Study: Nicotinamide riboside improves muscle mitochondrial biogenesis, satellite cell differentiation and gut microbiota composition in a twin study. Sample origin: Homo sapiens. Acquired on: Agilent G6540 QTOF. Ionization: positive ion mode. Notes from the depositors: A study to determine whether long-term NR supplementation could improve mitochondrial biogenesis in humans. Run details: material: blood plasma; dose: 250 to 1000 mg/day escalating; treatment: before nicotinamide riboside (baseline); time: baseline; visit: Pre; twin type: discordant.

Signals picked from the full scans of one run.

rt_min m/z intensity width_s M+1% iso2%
9.90 428.336 4.1e2 12 - -
9.91 225.131 6.8e2 20 - -
9.91 496.416 4.7e2 4 - -
9.91 316.321 4.1e2 12 - -
9.92 111.055 5.3e2 7 - -
9.92 614.483 4.3e2 20 - -
9.93 282.904 4.1e2 7 - -
9.94 350.325 6.5e2 3 - -
9.94 754.619 6.4e2 35 - -
9.95 213.194 4.2e2 4 - -
9.96 64.016 1.2e3 15 - -
9.96 437.345 1.0e3 9 - -
9.96 159.123 4.6e2 10 - -
9.97 394.353 7.9e2 29 - -
9.97 452.391 5.1e2 13 - -
9.97 229.199 4.4e2 13 - -
9.98 212.147 7.1e2 2 - -
9.98 203.062 6.9e2 5 - -
9.98 424.363 6.7e2 13 45 -
9.98 408.369 6.1e2 13 - -
9.98 439.380 4.5e2 5 - -
9.98 287.891 4.5e2 14 - -
9.99 112.039 5.8e2 17 - -
9.99 62.929 4.7e2 15 - -
9.99 101.060 4.3e2 6 - -
10.00 145.076 6.4e2 12 - -
10.00 266.223 5.9e2 6 - -
10.00 239.083 5.5e2 7 - -
10.01 526.430 6.7e2 20 - -
10.01 527.433 4.8e2 9 - -
10.02 225.133 6.8e2 8 - -
10.02 300.200 5.0e2 21 - -
10.02 326.253 5.0e2 15 - -
10.02 196.151 4.6e2 7 - -
10.04 179.126 5.5e2 7 - -
10.04 393.289 5.1e2 15 - -
10.05 284.331 4.5e2 11 - -
10.06 208.133 7.3e2 7 - -
10.06 226.160 6.9e2 8 - -
10.06 336.323 6.2e2 67 - -
